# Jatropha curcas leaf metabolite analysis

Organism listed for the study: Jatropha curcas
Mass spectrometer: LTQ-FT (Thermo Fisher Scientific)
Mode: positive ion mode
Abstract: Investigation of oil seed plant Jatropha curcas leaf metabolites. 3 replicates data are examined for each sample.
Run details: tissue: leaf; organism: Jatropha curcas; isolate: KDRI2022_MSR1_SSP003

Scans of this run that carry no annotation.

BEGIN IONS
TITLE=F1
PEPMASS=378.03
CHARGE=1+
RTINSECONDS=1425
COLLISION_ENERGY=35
309.99 100
END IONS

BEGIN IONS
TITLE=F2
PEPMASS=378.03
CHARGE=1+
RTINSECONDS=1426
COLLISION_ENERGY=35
309.96 100
END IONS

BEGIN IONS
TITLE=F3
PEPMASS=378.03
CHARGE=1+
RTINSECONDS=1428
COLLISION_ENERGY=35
309.95 100
END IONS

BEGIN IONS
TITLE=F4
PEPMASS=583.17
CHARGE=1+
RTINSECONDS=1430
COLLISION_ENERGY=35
445.08 4
457.09 3
475.01 4
511.17 5
529.16 10
547.08 68
565.11 100
END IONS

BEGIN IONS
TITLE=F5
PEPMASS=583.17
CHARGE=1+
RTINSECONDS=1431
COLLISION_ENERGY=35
445.15 7
462.98 4
511.13 5
529.11 15
547.11 69
565.10 100
END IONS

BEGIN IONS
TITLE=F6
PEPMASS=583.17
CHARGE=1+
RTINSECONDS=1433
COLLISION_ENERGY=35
445.08 6
475.03 4
511.20 5
529.13 12
547.11 69
565.17 100
END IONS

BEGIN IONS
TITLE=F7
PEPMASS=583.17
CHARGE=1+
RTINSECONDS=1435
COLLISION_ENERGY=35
445.13 6
463.11 4
511.01 4
529.09 13
547.09 64
565.08 100
END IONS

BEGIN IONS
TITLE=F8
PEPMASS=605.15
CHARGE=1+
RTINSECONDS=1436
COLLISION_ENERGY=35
425.12 13
443.16 17
485.22 6
515.23 7
545.14 5
551.13 6
569.23 32
587.17 100
END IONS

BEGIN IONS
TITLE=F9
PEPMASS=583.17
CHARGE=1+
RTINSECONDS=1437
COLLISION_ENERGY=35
445.11 6
463.19 4
475.01 5
511.24 4
529.16 12
547.14 66
565.11 100
END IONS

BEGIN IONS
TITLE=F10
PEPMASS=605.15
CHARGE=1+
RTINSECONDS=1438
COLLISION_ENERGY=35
425.15 12
443.15 18
485.13 6
497.10 3
515.16 6
527.22 3
545.21 5
551.11 7
569.15 34
587.15 100
END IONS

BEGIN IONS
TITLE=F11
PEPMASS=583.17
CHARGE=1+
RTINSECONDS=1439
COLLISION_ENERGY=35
445.14 6
463.06 3
511.16 4
529.12 13
547.11 66
565.08 100
END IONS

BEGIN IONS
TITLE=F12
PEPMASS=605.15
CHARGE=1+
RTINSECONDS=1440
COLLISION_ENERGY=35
425.22 13
443.15 18
485.19 6
515.12 6
545.21 5
551.12 6
569.12 33
587.17 100
END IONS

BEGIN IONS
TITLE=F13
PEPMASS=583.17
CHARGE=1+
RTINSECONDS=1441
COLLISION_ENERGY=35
445.10 6
457.19 3
462.99 4
511.12 3
529.12 13
547.10 69
564.57 5
565.20 100
END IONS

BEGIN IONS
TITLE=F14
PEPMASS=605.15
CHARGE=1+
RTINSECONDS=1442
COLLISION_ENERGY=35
425.26 14
443.17 19
485.18 6
515.18 6
545.26 5
551.18 7
569.17 34
587.13 100
END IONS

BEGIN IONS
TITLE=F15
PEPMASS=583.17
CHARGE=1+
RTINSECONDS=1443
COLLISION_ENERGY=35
445.08 5
463.02 3
511.17 4
529.06 10
547.15 55
565.08 100
END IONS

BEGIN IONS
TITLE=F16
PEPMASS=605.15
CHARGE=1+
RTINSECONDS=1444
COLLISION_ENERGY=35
425.23 12
443.15 16
485.16 6
515.20 6
527.25 3
545.15 4
551.24 6
569.15 31
587.19 100
END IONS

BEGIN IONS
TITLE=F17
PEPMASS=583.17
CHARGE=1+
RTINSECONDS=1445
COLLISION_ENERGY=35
445.13 7
457.19 3
463.03 5
475.01 4
511.16 4
529.10 12
547.16 75
565.11 100
END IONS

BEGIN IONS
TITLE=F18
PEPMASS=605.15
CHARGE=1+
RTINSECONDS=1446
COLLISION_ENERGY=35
425.11 13
443.13 17
485.20 7
515.21 6
527.24 3
545.15 5
551.15 7
569.14 33
587.14 100
END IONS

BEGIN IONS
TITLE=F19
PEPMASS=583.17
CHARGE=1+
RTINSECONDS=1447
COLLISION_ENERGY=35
445.15 6
463.06 5
511.03 5
529.10 13
547.17 74
565.09 100
END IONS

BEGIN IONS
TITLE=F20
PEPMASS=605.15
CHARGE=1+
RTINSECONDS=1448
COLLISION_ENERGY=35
425.19 12
443.19 16
485.15 6
515.16 6
545.18 5
551.12 6
569.18 31
587.15 100
END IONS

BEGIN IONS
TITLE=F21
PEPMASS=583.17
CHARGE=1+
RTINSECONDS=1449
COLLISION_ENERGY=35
445.08 4
463.08 4
475.07 3
511.08 5
529.11 14
547.14 73
565.16 100
END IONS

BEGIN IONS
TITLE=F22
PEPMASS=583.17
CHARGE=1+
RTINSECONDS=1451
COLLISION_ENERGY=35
445.20 5
462.99 4
475.06 4
529.10 11
547.19 65
565.13 100
END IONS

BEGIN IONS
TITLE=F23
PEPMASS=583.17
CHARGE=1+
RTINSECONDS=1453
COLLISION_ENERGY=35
445.14 7
462.95 5
499.18 3
511.37 3
529.12 11
547.10 68
565.09 100
END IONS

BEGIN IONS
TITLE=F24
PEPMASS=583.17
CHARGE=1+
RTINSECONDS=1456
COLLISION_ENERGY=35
445.14 7
462.96 4
511.23 5
529.17 11
547.11 72
565.09 100
END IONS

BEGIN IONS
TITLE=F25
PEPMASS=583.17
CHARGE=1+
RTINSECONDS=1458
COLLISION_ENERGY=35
379.10 7
396.19 4
445.21 5
463.03 4
474.92 4
492.38 5
511.12 7
529.07 12
547.12 65
565.10 100
END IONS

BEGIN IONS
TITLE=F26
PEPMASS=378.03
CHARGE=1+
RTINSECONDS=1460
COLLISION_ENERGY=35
309.96 100
END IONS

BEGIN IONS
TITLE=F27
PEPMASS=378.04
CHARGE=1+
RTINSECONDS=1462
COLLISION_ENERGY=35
309.98 100
END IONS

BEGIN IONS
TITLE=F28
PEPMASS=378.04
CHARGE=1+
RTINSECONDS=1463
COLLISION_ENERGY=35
309.98 100
END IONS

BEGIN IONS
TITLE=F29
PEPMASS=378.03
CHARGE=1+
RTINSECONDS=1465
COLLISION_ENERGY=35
309.97 100
END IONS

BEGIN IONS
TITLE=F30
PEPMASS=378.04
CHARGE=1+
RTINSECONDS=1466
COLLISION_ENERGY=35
309.95 100
END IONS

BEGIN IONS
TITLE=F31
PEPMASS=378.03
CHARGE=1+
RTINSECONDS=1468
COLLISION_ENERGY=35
309.99 100
END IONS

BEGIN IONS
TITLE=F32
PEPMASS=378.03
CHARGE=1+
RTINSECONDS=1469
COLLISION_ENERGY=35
309.98 100
END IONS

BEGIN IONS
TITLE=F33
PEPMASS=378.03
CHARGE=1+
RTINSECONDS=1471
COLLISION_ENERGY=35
309.94 100
END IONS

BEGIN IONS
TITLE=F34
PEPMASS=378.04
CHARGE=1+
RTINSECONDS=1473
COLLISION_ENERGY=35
309.98 100
END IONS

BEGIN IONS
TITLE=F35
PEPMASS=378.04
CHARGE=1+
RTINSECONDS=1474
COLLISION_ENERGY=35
309.95 100
END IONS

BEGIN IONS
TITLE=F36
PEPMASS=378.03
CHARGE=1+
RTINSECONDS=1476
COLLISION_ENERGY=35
309.95 100
END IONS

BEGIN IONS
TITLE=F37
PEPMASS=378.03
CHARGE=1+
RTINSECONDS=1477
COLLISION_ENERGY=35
309.99 100
END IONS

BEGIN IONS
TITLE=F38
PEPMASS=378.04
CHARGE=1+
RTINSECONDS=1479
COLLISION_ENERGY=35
309.99 100
END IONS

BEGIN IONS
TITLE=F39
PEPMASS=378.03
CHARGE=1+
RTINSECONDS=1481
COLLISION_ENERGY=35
309.96 100
END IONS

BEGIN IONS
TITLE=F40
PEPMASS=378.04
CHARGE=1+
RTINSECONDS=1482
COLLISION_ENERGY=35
309.96 100
END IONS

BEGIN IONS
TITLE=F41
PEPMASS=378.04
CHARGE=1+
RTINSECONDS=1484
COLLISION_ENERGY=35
309.96 100
END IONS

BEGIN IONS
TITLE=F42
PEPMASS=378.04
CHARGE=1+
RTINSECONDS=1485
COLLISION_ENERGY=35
309.97 100
END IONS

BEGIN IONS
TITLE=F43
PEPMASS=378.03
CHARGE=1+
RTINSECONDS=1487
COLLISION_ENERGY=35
309.97 100
END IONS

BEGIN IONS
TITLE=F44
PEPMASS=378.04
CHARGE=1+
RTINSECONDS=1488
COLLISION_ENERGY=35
309.96 100
END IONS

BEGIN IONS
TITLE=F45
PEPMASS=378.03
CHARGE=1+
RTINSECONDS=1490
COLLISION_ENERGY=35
309.95 100
END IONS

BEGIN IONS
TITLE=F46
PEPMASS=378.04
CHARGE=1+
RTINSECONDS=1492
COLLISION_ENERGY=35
309.97 100
END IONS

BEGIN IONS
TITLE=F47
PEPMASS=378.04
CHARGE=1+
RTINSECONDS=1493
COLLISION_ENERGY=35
309.97 100
END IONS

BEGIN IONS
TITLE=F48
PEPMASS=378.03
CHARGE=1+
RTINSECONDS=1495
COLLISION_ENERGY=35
309.96 100
END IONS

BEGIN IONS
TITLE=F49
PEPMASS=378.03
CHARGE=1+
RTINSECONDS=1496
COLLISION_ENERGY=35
309.99 100
END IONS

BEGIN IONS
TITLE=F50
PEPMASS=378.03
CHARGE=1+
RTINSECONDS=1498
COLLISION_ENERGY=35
309.96 100
END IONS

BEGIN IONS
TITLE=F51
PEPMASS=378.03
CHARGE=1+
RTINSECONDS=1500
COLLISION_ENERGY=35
309.95 100
END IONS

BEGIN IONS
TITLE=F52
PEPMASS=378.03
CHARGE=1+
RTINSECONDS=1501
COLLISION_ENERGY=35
309.96 100
END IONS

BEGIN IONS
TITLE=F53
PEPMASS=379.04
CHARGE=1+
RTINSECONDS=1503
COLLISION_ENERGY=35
310.01 31
310.97 100
END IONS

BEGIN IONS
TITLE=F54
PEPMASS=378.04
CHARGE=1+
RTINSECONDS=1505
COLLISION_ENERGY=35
309.97 100
END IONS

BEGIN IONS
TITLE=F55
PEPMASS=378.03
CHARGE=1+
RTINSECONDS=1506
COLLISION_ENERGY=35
309.96 100
END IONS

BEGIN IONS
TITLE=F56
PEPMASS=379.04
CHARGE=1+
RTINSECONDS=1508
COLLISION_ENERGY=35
310.00 30
310.96 100
END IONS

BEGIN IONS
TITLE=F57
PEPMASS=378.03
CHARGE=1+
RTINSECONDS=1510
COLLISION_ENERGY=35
309.95 100
END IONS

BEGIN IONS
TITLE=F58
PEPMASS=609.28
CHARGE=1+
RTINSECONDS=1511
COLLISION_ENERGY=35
195.10 15
236.24 8
365.23 14
368.29 10
397.21 100
436.20 14
448.23 99
577.33 25
END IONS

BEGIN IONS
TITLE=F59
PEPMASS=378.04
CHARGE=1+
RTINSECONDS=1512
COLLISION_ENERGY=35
309.97 100
END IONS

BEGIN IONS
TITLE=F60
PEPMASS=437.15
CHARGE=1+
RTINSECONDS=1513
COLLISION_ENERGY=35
163.13 4
205.08 4
249.20 7
267.06 34
273.17 5
285.09 100
291.10 24
297.08 6
315.17 11
333.11 7
357.06 17
383.06 8
401.14 21
419.06 46
END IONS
